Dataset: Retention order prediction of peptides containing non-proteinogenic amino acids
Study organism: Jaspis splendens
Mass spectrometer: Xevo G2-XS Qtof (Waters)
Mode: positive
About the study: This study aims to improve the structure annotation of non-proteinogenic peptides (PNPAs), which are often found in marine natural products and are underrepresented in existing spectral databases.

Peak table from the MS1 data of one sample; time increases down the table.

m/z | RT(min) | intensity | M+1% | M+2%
100.513 | 7.69 | 2.7e2 | - | -
277.178 | 7.70 | 4.1e2 | - | -
99.510 | 7.70 | 4.1e2 | - | -
182.959 | 7.71 | 3.0e2 | - | -
158.963 | 7.71 | 2.8e2 | - | -
271.092 | 7.71 | 4.8e2 | - | -
102.091 | 7.71 | 2.9e2 | - | -
116.105 | 7.71 | 2.8e2 | - | -
111.018 | 7.71 | 5.5e2 | - | -
277.182 | 7.71 | 3.5e2 | - | -
90.506 | 7.72 | 4.0e2 | - | -
158.963 | 7.72 | 3.2e2 | - | -
99.516 | 7.72 | 5.7e2 | - | -
90.509 | 7.73 | 2.9e2 | - | -
111.021 | 7.73 | 4.5e2 | - | -
277.179 | 7.73 | 3.3e2 | - | -
91.506 | 7.73 | 2.7e2 | - | -
158.957 | 7.74 | 3.5e2 | - | -
153.127 | 7.75 | 4.2e2 | - | -
158.961 | 7.75 | 3.5e2 | - | -
99.512 | 7.76 | 4.3e2 | - | -
90.512 | 7.77 | 2.7e2 | - | -
90.512 | 7.78 | 3.7e2 | - | -
100.514 | 7.78 | 3.1e2 | - | -
90.506 | 7.79 | 3.7e2 | - | -
99.517 | 7.79 | 2.6e2 | - | -
111.025 | 7.82 | 3.0e2 | - | -
90.507 | 7.83 | 4.4e2 | - | -
112.019 | 7.83 | 2.6e2 | - | -
158.959 | 7.85 | 2.9e2 | - | -
241.086 | 7.85 | 2.6e2 | - | -
233.143 | 7.85 | 4.3e2 | - | -
116.106 | 7.85 | 3.1e2 | - | -
298.622 | 7.86 | 3.9e2 | - | -
163.074 | 7.86 | 3.6e2 | - | -
403.120 | 7.86 | 3.1e2 | - | -
233.155 | 7.86 | 2.7e2 | - | -
99.511 | 7.86 | 4.2e2 | - | -
376.261 | 7.86 | 3.5e2 | - | -
115.963 | 7.87 | 4.2e2 | - | -
90.507 | 7.87 | 4.3e2 | - | -
278.098 | 7.87 | 3.6e2 | - | -
403.114 | 7.87 | 3.2e2 | - | -
115.967 | 7.88 | 4.6e2 | - | -
189.089 | 7.88 | 3.1e2 | - | -
401.173 | 7.88 | 4.6e2 | - | -
85.074 | 7.88 | 3.0e2 | - | -
551.202 | 7.89 | 3.1e2 | - | -
203.142 | 7.89 | 5.6e2 | - | -
115.964 | 7.89 | 4.5e2 | - | -
298.126 | 7.89 | 4.2e2 | - | -
189.091 | 7.89 | 4.2e2 | - | -
163.085 | 7.89 | 4.2e2 | - | -
298.617 | 7.89 | 4.1e2 | - | -
299.118 | 7.89 | 2.7e2 | - | -
113.964 | 7.90 | 3.8e2 | - | -
149.058 | 7.90 | 3.1e2 | - | -
278.105 | 7.90 | 6.5e2 | - | -
461.274 | 7.90 | 4.2e2 | - | -
516.266 | 7.90 | 4.5e2 | - | -
525.744 | 7.90 | 3.8e2 | - | -
550.202 | 7.90 | 3.5e2 | - | -
251.151 | 7.90 | 5.7e2 | - | -
403.115 | 7.90 | 4.3e2 | - | -
213.129 | 7.91 | 3.3e2 | - | -
278.109 | 7.91 | 5.9e2 | 44 | -
526.250 | 7.91 | 2.9e2 | - | -
509.223 | 7.91 | 6.1e2 | - | -
516.762 | 7.91 | 4.5e2 | - | -
185.133 | 7.91 | 3.6e2 | - | -
302.112 | 7.91 | 3.5e2 | - | -
400.176 | 7.91 | 2.6e2 | - | -
194.063 | 7.91 | 2.8e2 | - | -
525.250 | 7.92 | 4.8e2 | - | -
526.748 | 7.92 | 2.6e2 | - | -
99.509 | 7.92 | 3.1e2 | - | -
509.214 | 7.92 | 4.5e2 | - | -
194.059 | 7.92 | 2.8e2 | - | -
90.511 | 7.92 | 2.9e2 | - | -
175.073 | 7.93 | 3.4e2 | - | -
402.182 | 7.93 | 4.1e2 | - | -
113.961 | 7.93 | 3.3e2 | - | -
551.212 | 7.93 | 3.4e2 | - | -
213.126 | 7.93 | 4.2e2 | - | -
798.340 | 7.93 | 3.5e2 | - | -
111.018 | 7.93 | 3.0e2 | - | -
524.256 | 7.93 | 2.8e2 | - | -
509.220 | 7.93 | 6.6e2 | 27 | -
401.183 | 7.93 | 6.4e2 | - | -
189.088 | 7.93 | 4.6e2 | - | -
175.076 | 7.93 | 2.9e2 | - | -
524.248 | 7.94 | 4.9e2 | - | -
277.610 | 7.94 | 4.8e2 | - | -
516.757 | 7.94 | 3.9e2 | - | -
185.129 | 7.94 | 3.6e2 | - | -
333.220 | 7.94 | 3.4e2 | - | -
278.108 | 7.94 | 5.5e2 | - | -
392.189 | 7.94 | 4.5e2 | - | -
116.109 | 7.94 | 2.9e2 | - | -
403.117 | 7.94 | 4.0e2 | - | -
402.176 | 7.94 | 6.5e2 | - | -
276.109 | 7.94 | 4.8e2 | - | -
524.753 | 7.94 | 3.7e2 | - | -
392.694 | 7.94 | 2.9e2 | - | -
551.209 | 7.95 | 5.3e2 | - | -
516.264 | 7.95 | 5.2e2 | - | -
479.275 | 7.95 | 3.6e2 | - | -
526.247 | 7.95 | 3.7e2 | - | -
298.134 | 7.95 | 2.9e2 | - | -
524.742 | 7.96 | 3.1e2 | - | -
525.254 | 7.96 | 6.1e2 | - | -
376.257 | 7.96 | 5.5e2 | - | -
302.103 | 7.96 | 4.6e2 | - | -
111.022 | 7.96 | 3.9e2 | - | -
102.091 | 7.96 | 2.6e2 | - | -
524.251 | 7.96 | 4.9e2 | - | -
117.962 | 7.96 | 2.8e2 | - | -
259.122 | 7.96 | 3.7e2 | - | -
400.171 | 7.96 | 2.8e2 | - | -
85.078 | 7.96 | 3.5e2 | - | -
277.605 | 7.96 | 3.2e2 | - | -
116.108 | 7.97 | 3.0e2 | - | -
516.266 | 7.97 | 3.4e2 | 99 | -
273.110 | 7.97 | 3.2e2 | - | -
341.102 | 7.97 | 2.9e2 | - | -
516.753 | 7.97 | 2.8e2 | - | -
525.245 | 7.97 | 4.3e2 | - | -
509.214 | 7.97 | 3.4e2 | - | -
203.145 | 7.98 | 6.6e2 | - | -
116.106 | 7.98 | 3.9e2 | - | -
189.089 | 7.98 | 3.4e2 | - | -
115.962 | 7.98 | 4.4e2 | - | -
298.122 | 7.98 | 6.2e2 | - | -
115.966 | 7.98 | 4.9e2 | - | -
85.074 | 7.98 | 4.0e2 | - | -
194.066 | 7.98 | 3.7e2 | - | -
298.118 | 7.99 | 5.0e2 | - | -
276.105 | 7.99 | 3.9e2 | - | -
90.506 | 7.99 | 2.8e2 | - | -
259.124 | 7.99 | 5.6e2 | - | -
251.152 | 7.99 | 3.7e2 | - | -
271.096 | 7.99 | 3.3e2 | - | -
278.103 | 7.99 | 4.6e2 | - | -
510.206 | 8.00 | 5.6e2 | - | -
102.091 | 8.00 | 3.6e2 | - | -
298.627 | 8.00 | 3.4e2 | 59 | -
273.106 | 8.00 | 3.1e2 | - | -
251.156 | 8.00 | 3.4e2 | - | -
259.120 | 8.00 | 4.4e2 | - | -
273.112 | 8.01 | 4.4e2 | 21 | -
277.099 | 8.01 | 3.3e2 | - | -
141.960 | 8.01 | 2.7e2 | - | -
277.113 | 8.01 | 5.3e2 | - | -
111.020 | 8.01 | 5.0e2 | - | -
163.072 | 8.02 | 3.4e2 | - | -
112.015 | 8.02 | 2.9e2 | - | -
158.962 | 8.02 | 3.1e2 | - | -
85.077 | 8.02 | 2.9e2 | - | -
277.106 | 8.02 | 3.7e2 | - | -
113.965 | 8.02 | 2.6e2 | - | -
182.960 | 8.03 | 2.8e2 | - | -
167.069 | 8.03 | 2.6e2 | - | -
99.519 | 8.03 | 4.3e2 | - | -
163.077 | 8.04 | 2.9e2 | - | -
90.504 | 8.04 | 3.6e2 | - | -
112.023 | 8.05 | 2.8e2 | - | -
90.509 | 8.05 | 3.2e2 | - | -
271.093 | 8.05 | 2.8e2 | - | -
513.226 | 8.05 | 2.8e2 | - | -
99.510 | 8.05 | 4.2e2 | - | -
113.963 | 8.06 | 2.7e2 | - | -
199.071 | 8.06 | 2.6e2 | - | -
99.517 | 8.06 | 4.9e2 | - | -
510.202 | 8.06 | 4.0e2 | - | -
90.510 | 8.07 | 2.7e2 | - | -
158.961 | 8.07 | 3.0e2 | - | -
99.512 | 8.07 | 3.7e2 | - | -
356.033 | 8.09 | 3.3e2 | - | -
271.093 | 8.09 | 3.0e2 | - | -
356.028 | 8.09 | 2.8e2 | - | -
99.512 | 8.10 | 3.7e2 | - | -
141.959 | 8.10 | 2.6e2 | - | -
90.503 | 8.10 | 3.0e2 | - | -
99.518 | 8.10 | 2.9e2 | - | -
158.961 | 8.10 | 3.0e2 | - | -
510.199 | 8.10 | 3.5e2 | - | -
90.514 | 8.11 | 2.7e2 | - | -
90.506 | 8.11 | 3.9e2 | - | -
111.023 | 8.12 | 5.8e2 | - | -
141.958 | 8.12 | 3.4e2 | - | -
510.201 | 8.13 | 3.0e2 | - | -
99.511 | 8.15 | 5.6e2 | - | -
231.139 | 8.15 | 5.3e2 | - | -
512.205 | 8.16 | 3.3e2 | 35 | -
182.958 | 8.16 | 2.7e2 | - | -
91.501 | 8.17 | 3.5e2 | - | -
99.515 | 8.17 | 4.3e2 | - | -
100.511 | 8.17 | 2.8e2 | - | -
111.023 | 8.18 | 3.9e2 | - | -
90.514 | 8.19 | 3.7e2 | - | -
279.234 | 8.19 | 2.9e2 | - | -
99.511 | 8.20 | 5.2e2 | - | -
90.513 | 8.20 | 4.1e2 | - | -
242.087 | 8.20 | 2.9e2 | - | -
102.090 | 8.21 | 2.8e2 | - | -
223.068 | 8.21 | 3.3e2 | - | -
85.075 | 8.22 | 3.2e2 | - | -
91.504 | 8.22 | 2.7e2 | - | -
111.025 | 8.23 | 3.0e2 | - | -
99.513 | 8.23 | 4.1e2 | - | -
112.018 | 8.23 | 2.6e2 | - | -
242.087 | 8.24 | 4.7e2 | - | -
256.112 | 8.24 | 3.8e2 | - | -
90.505 | 8.25 | 3.7e2 | - | -
257.112 | 8.25 | 5.9e2 | - | -
90.511 | 8.26 | 5.3e2 | - | -
242.091 | 8.26 | 6.1e2 | - | -
91.502 | 8.27 | 3.5e2 | - | -
257.118 | 8.27 | 3.1e2 | - | -
91.507 | 8.28 | 3.0e2 | - | -
158.961 | 8.28 | 2.6e2 | - | -
90.505 | 8.30 | 3.9e2 | - | -
99.514 | 8.30 | 4.3e2 | - | -
116.103 | 8.30 | 2.6e2 | - | -
112.017 | 8.34 | 4.6e2 | - | -
158.963 | 8.34 | 2.7e2 | - | -
223.075 | 8.34 | 3.4e2 | - | -
242.088 | 8.35 | 2.9e2 | - | -
141.957 | 8.35 | 2.7e2 | - | -
91.503 | 8.35 | 2.8e2 | - | -
158.959 | 8.36 | 2.7e2 | - | -
99.511 | 8.37 | 3.9e2 | - | -
242.090 | 8.37 | 3.1e2 | - | -
91.505 | 8.37 | 2.6e2 | - | -
99.511 | 8.38 | 6.1e2 | - | -
90.507 | 8.38 | 5.9e2 | - | -
99.519 | 8.39 | 4.5e2 | - | -
116.107 | 8.39 | 2.8e2 | - | -
182.960 | 8.40 | 3.0e2 | - | -
89.509 | 8.41 | 2.8e2 | - | -
100.509 | 8.42 | 3.1e2 | - | -
158.960 | 8.42 | 3.3e2 | - | -
85.074 | 8.42 | 3.6e2 | - | -
357.121 | 8.42 | 3.2e2 | - | -
111.019 | 8.43 | 6.2e2 | - | -
374.146 | 8.43 | 3.6e2 | - | -
112.016 | 8.43 | 3.4e2 | - | -
99.520 | 8.43 | 3.0e2 | - | -
440.187 | 8.43 | 3.2e2 | - | -
374.154 | 8.44 | 3.4e2 | - | -
357.126 | 8.45 | 6.5e2 | - | -
415.161 | 8.45 | 2.6e2 | - | -
315.113 | 8.45 | 4.3e2 | - | -
99.513 | 8.45 | 3.7e2 | - | -
412.051 | 8.45 | 2.7e2 | - | -
272.096 | 8.46 | 6.1e2 | - | -
241.086 | 8.46 | 3.0e2 | 27 | -
726.262 | 8.46 | 2.9e2 | - | -
727.254 | 8.46 | 2.8e2 | - | -
357.118 | 8.47 | 5.8e2 | - | -
387.157 | 8.47 | 4.7e2 | - | -
374.146 | 8.47 | 4.7e2 | - | -
99.511 | 8.47 | 4.9e2 | - | -
315.105 | 8.47 | 3.9e2 | - | -
99.517 | 8.48 | 3.1e2 | - | -
315.112 | 8.49 | 5.5e2 | 17 | -
726.250 | 8.49 | 4.0e2 | - | -
369.022 | 8.49 | 3.4e2 | - | -
393.068 | 8.49 | 5.2e2 | - | -
102.091 | 8.49 | 5.0e2 | - | -
139.986 | 8.49 | 4.5e2 | - | -
111.020 | 8.50 | 6.2e2 | - | -
456.205 | 8.50 | 3.7e2 | - | -
425.167 | 8.50 | 3.5e2 | - | -
412.043 | 8.50 | 5.0e2 | - | -
90.510 | 8.50 | 3.4e2 | - | -
383.079 | 8.51 | 6.0e2 | - | -
382.077 | 8.51 | 4.1e2 | 64 | -
726.271 | 8.51 | 3.1e2 | - | -
112.021 | 8.51 | 3.1e2 | - | -
85.075 | 8.51 | 4.2e2 | - | -
726.243 | 8.51 | 3.3e2 | - | -
401.178 | 8.52 | 2.9e2 | - | -
383.579 | 8.53 | 2.8e2 | - | -
382.081 | 8.53 | 6.1e2 | - | -
412.046 | 8.53 | 6.1e2 | - | -
99.512 | 8.53 | 3.6e2 | - | -
374.149 | 8.54 | 5.5e2 | - | -
111.023 | 8.54 | 3.9e2 | - | -
374.089 | 8.54 | 3.8e2 | - | -
102.091 | 8.54 | 5.0e2 | - | -
425.167 | 8.54 | 3.3e2 | - | -
400.188 | 8.54 | 4.2e2 | - | -
726.262 | 8.55 | 4.1e2 | - | -
197.046 | 8.55 | 5.1e2 | - | -
99.511 | 8.55 | 4.1e2 | - | -
85.079 | 8.55 | 3.2e2 | - | -
241.087 | 8.55 | 3.1e2 | - | -
374.150 | 8.55 | 5.1e2 | - | -
205.021 | 8.55 | 2.7e2 | - | -
384.075 | 8.55 | 2.6e2 | - | -
383.074 | 8.56 | 6.0e2 | 51 | -
412.042 | 8.56 | 5.9e2 | - | -
393.070 | 8.56 | 3.9e2 | - | -
357.139 | 8.56 | 3.1e2 | - | -
415.169 | 8.56 | 5.0e2 | - | -
139.988 | 8.57 | 4.3e2 | - | -
315.111 | 8.57 | 6.2e2 | - | -
456.204 | 8.57 | 4.6e2 | - | -
727.254 | 8.57 | 2.8e2 | - | -
440.183 | 8.57 | 4.7e2 | - | -
369.022 | 8.57 | 4.1e2 | - | -
726.260 | 8.57 | 4.8e2 | - | -
415.157 | 8.58 | 3.0e2 | - | -
387.166 | 8.58 | 5.9e2 | - | -
440.194 | 8.58 | 5.3e2 | - | -
139.986 | 8.58 | 3.6e2 | - | -
90.503 | 8.58 | 2.9e2 | - | -
90.513 | 8.58 | 4.0e2 | - | -
440.187 | 8.59 | 4.8e2 | 29 | -
272.097 | 8.60 | 5.2e2 | - | -
412.055 | 8.60 | 3.5e2 | - | -
726.250 | 8.60 | 3.0e2 | - | -
102.094 | 8.60 | 2.7e2 | - | -
85.076 | 8.61 | 3.9e2 | - | -
111.019 | 8.61 | 5.5e2 | - | -
393.072 | 8.61 | 2.9e2 | - | -
425.161 | 8.61 | 2.7e2 | - | -
272.103 | 8.61 | 4.5e2 | - | -
357.125 | 8.62 | 3.7e2 | - | -
387.155 | 8.62 | 3.3e2 | - | -
91.504 | 8.62 | 4.5e2 | - | -
387.161 | 8.63 | 3.7e2 | - | -
90.511 | 8.63 | 3.5e2 | - | -
99.514 | 8.64 | 5.6e2 | - | -
102.090 | 8.64 | 3.2e2 | - | -
400.173 | 8.64 | 3.7e2 | - | -
414.166 | 8.64 | 3.1e2 | - | -
439.188 | 8.65 | 6.1e2 | - | -
377.103 | 8.65 | 3.6e2 | - | -
112.019 | 8.65 | 4.1e2 | - | -
356.134 | 8.66 | 3.5e2 | - | -
312.100 | 8.66 | 4.3e2 | - | -
440.190 | 8.66 | 3.2e2 | - | -
90.511 | 8.66 | 6.3e2 | - | -
241.089 | 8.67 | 2.6e2 | - | -
111.030 | 8.67 | 3.6e2 | - | -
99.519 | 8.67 | 3.4e2 | - | -
102.089 | 8.67 | 3.6e2 | - | -
223.068 | 8.68 | 2.7e2 | - | -
100.513 | 8.68 | 3.4e2 | - | -
111.026 | 8.68 | 5.8e2 | - | -
256.104 | 8.69 | 6.0e2 | - | -
112.019 | 8.69 | 3.6e2 | - | -
271.096 | 8.69 | 3.3e2 | - | -
111.027 | 8.69 | 4.1e2 | - | -
90.514 | 8.69 | 3.1e2 | - | -
355.108 | 8.70 | 5.2e2 | - | -
111.018 | 8.70 | 6.3e2 | - | -
184.989 | 8.70 | 3.3e2 | - | -
99.512 | 8.71 | 5.6e2 | - | -
100.510 | 8.71 | 3.0e2 | - | -
386.164 | 8.71 | 3.2e2 | - | -
313.102 | 8.72 | 5.7e2 | 16 | -
102.091 | 8.72 | 3.0e2 | - | -
355.120 | 8.72 | 4.4e2 | - | -
90.506 | 8.72 | 5.4e2 | - | -
182.970 | 8.73 | 2.7e2 | - | -
372.139 | 8.73 | 2.9e2 | - | -
223.075 | 8.73 | 5.6e2 | - | -
99.517 | 8.73 | 5.4e2 | - | -
100.508 | 8.73 | 2.7e2 | - | -
91.504 | 8.74 | 3.5e2 | - | -
100.511 | 8.77 | 5.1e2 | - | -
85.077 | 8.77 | 3.4e2 | - | -
99.515 | 8.77 | 4.0e2 | - | -
90.506 | 8.78 | 5.1e2 | - | -
112.025 | 8.78 | 2.7e2 | - | -
90.513 | 8.78 | 2.9e2 | - | -
223.075 | 8.79 | 4.6e2 | - | -
112.017 | 8.81 | 5.7e2 | - | -
116.107 | 8.81 | 2.6e2 | - | -
223.075 | 8.81 | 3.3e2 | - | -
89.504 | 8.82 | 2.7e2 | - | -
90.512 | 8.83 | 4.5e2 | - | -
116.104 | 8.83 | 3.0e2 | - | -
100.512 | 8.85 | 5.1e2 | - | -
199.171 | 8.86 | 2.7e2 | - | -
116.107 | 8.87 | 3.1e2 | - | -
90.504 | 8.89 | 4.6e2 | - | -
90.507 | 8.90 | 6.1e2 | - | -
91.504 | 8.90 | 3.9e2 | - | -
182.962 | 8.90 | 2.8e2 | - | -
138.978 | 8.90 | 3.2e2 | - | -
255.105 | 8.90 | 3.1e2 | - | -
91.012 | 8.91 | 2.6e2 | - | -
85.076 | 8.92 | 3.9e2 | - | -
111.027 | 8.92 | 3.4e2 | - | -
116.106 | 8.94 | 2.7e2 | - | -
100.509 | 8.94 | 3.6e2 | - | -
